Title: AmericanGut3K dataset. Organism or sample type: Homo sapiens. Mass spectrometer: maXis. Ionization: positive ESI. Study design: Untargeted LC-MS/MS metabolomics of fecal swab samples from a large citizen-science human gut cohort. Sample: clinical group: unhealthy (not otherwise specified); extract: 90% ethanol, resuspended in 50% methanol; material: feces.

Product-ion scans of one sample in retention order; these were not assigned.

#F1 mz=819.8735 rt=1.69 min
374.983 / 46 | 449.019 / 19 | 500.878 / 37 | 560.901 / 19 | 602.908 / 22 | 626.770 / 16 |
656.784 / 18 | 730.832 / 24 | 803.876 / 100 | 804.870 / 15

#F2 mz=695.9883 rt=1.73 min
323.117 / 11 | 345.936 / 14 | 435.000 / 10 | 466.042 / 37 | 477.024 / 21 | 500.879 / 14 |
653.966 / 15 | 677.982 / 100 | 678.986 / 17 | 695.986 / 73

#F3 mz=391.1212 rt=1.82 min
215.079 / 21 | 241.061 / 27 | 259.068 / 22 | 293.122 / 13 | 317.088 / 19 | 329.122 / 100 |
330.125 / 20 | 335.102 / 20 | 347.128 / 30 | 391.120 / 53

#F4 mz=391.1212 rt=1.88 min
259.067 / 23 | 301.127 / 12 | 317.091 / 10 | 329.120 / 100 | 330.126 / 16 | 335.104 / 12 |
345.086 / 10 | 347.134 / 61 | 373.107 / 19 | 391.123 / 39

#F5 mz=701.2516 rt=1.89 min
148.077 / 42 | 176.072 / 15 | 193.096 / 54 | 194.101 / 10 | 264.099 / 24 | 292.085 / 15 |
351.125 / 100 | 352.129 / 22 | 353.141 / 19 | 391.122 / 12

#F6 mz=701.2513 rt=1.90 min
148.077 / 11 | 176.069 / 22 | 193.096 / 100 | 195.113 / 22 | 264.098 / 22 | 292.089 / 21 |
293.100 / 14 | 351.132 / 73 | 352.127 / 21 | 353.143 / 11

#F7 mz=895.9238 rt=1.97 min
374.979 / 36 | 528.878 / 18 | 542.894 / 19 | 626.776 / 17 | 656.788 / 26 | 676.953 / 19 |
803.866 / 23 | 877.913 / 97 | 878.916 / 24 | 895.925 / 100

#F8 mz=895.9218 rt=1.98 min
301.927 / 20 | 449.027 / 13 | 528.878 / 19 | 542.893 / 12 | 626.772 / 19 | 656.783 / 12 |
803.876 / 28 | 877.919 / 100 | 878.931 / 21 | 895.927 / 82

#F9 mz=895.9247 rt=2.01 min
301.929 / 12 | 374.984 / 18 | 542.890 / 7 | 626.775 / 8 | 656.787 / 9 | 803.880 / 21 |
804.882 / 9 | 877.915 / 56 | 878.919 / 18 | 895.924 / 100

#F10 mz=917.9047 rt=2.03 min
289.004 / 7 | 340.984 / 6 | 347.121 / 7 | 553.718 / 6 | 677.963 / 6 | 729.049 / 8 |
736.638 / 7 | 789.222 / 6 | 823.946 / 6 | 917.906 / 100

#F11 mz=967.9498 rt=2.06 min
311.942 / 13 | 315.940 / 10 | 325.120 / 13 | 374.989 / 12 | 425.820 / 18 | 431.009 / 15 |
449.026 / 17 | 803.874 / 26 | 821.889 / 100 | 822.895 / 28

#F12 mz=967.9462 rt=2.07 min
373.106 / 21 | 541.479 / 13 | 542.891 / 20 | 560.892 / 28 | 575.930 / 26 | 626.759 / 13 |
730.836 / 14 | 803.885 / 56 | 821.884 / 100 | 822.890 / 31

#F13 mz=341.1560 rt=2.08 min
160.048 / 12 | 163.054 / 19 | 164.053 / 12 | 192.076 / 13 | 218.075 / 15 | 218.096 / 15 |
219.129 / 13 | 240.113 / 13 | 282.113 / 14 | 341.154 / 100

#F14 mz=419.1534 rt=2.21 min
111.089 / 12 | 241.057 / 16 | 259.066 / 74 | 329.157 / 75 | 357.151 / 93 | 358.158 / 15 |
373.118 / 26 | 375.163 / 100 | 376.164 / 21 | 419.152 / 16

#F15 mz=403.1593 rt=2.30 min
173.030 / 10 | 205.131 / 7 | 241.055 / 8 | 243.073 / 100 | 244.079 / 8 | 331.171 / 47 |
332.172 / 9 | 341.157 / 7 | 359.169 / 59 | 360.177 / 15

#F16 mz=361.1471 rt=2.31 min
88.025 / 13 | 147.090 / 100 | 148.092 / 12 | 152.072 / 11 | 175.085 / 65 | 176.087 / 22 |
294.074 / 11 | 343.070 / 14 | 343.132 / 17 | 361.146 / 64

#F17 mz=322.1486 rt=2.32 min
106.065 / 22 | 117.068 / 12 | 148.070 / 13 | 165.083 / 12 | 176.065 / 16 | 193.097 / 25 |
226.064 / 11 | 265.731 / 12 | 303.140 / 100 | 304.140 / 35

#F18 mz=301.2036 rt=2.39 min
89.058 / 19 | 133.084 / 27 | 134.086 / 2 | 177.111 / 10 | 195.123 / 2 | 221.138 / 2 |
239.145 / 3 | 283.175 / 100 | 284.178 / 12 | 285.178 / 3

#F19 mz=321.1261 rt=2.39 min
87.055 / 4 | 106.063 / 3 | 150.088 / 2 | 183.097 / 2 | 195.114 / 5 | 261.127 / 12 |
262.128 / 3 | 307.123 / 2 | 319.058 / 2 | 319.136 / 100

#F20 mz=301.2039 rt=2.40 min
89.059 / 23 | 90.062 / 3 | 133.084 / 33 | 135.090 / 2 | 177.110 / 14 | 195.122 / 2 |
221.138 / 2 | 239.148 / 2 | 283.174 / 100 | 284.176 / 11

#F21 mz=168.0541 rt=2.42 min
84.958 / 11 | 97.993 / 7 | 104.036 / 11 | 125.975 / 7 | 135.050 / 8 | 139.049 / 30 |
143.998 / 12 | 145.059 / 6 | 162.010 / 10 | 168.053 / 100

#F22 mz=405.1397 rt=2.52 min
178.129 / 11 | 193.130 / 12 | 195.107 / 11 | 260.154 / 12 | 311.115 / 19 | 346.186 / 12 |
387.115 / 17 | 387.146 / 14 | 403.156 / 13 | 405.135 / 100

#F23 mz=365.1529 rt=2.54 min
106.067 / 13 | 148.075 / 9 | 177.077 / 8 | 182.071 / 7 | 193.094 / 14 | 305.152 / 9 |
336.185 / 7 | 363.160 / 100 | 363.240 / 7 | 365.155 / 74

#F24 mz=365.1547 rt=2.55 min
193.097 / 1 | 305.156 / 9 | 306.161 / 1 | 347.165 / 1 | 363.162 / 100 | 365.157 / 15

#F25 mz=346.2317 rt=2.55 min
89.059 / 43 | 90.063 / 4 | 133.084 / 33 | 177.111 / 20 | 221.138 / 6 | 239.151 / 4 |
327.200 / 100 | 328.204 / 33 | 329.207 / 5 | 344.225 / 5

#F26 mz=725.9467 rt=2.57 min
330.902 / 14 | 358.897 / 11 | 432.932 / 28 | 506.975 / 45 | 523.996 / 34 | 529.248 / 12 |
598.037 / 100 | 599.043 / 36 | 600.031 / 27 | 725.945 / 47

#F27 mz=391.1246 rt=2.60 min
99.056 / 18 | 127.054 / 4 | 148.071 / 5 | 155.044 / 4 | 173.054 / 100 | 174.061 / 7 |
176.070 / 8 | 219.075 / 5 | 362.998 / 4 | 389.141 / 14

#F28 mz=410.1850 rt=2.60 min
148.079 / 42 | 151.083 / 23 | 160.042 / 31 | 173.054 / 63 | 174.057 / 24 | 324.138 / 100 |
391.194 / 88 | 392.187 / 27 | 404.224 / 21 | 408.194 / 33

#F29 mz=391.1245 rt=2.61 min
91.056 / 5 | 148.075 / 14 | 155.044 / 4 | 173.054 / 100 | 176.066 / 6 | 207.051 / 5 |
219.074 / 5 | 382.099 / 5 | 389.150 / 5 | 389.227 / 5

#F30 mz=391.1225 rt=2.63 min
99.056 / 6 | 127.048 / 14 | 148.076 / 16 | 173.054 / 100 | 174.053 / 9 | 176.070 / 5 |
187.084 / 6 | 236.072 / 5 | 261.039 / 8 | 272.064 / 5
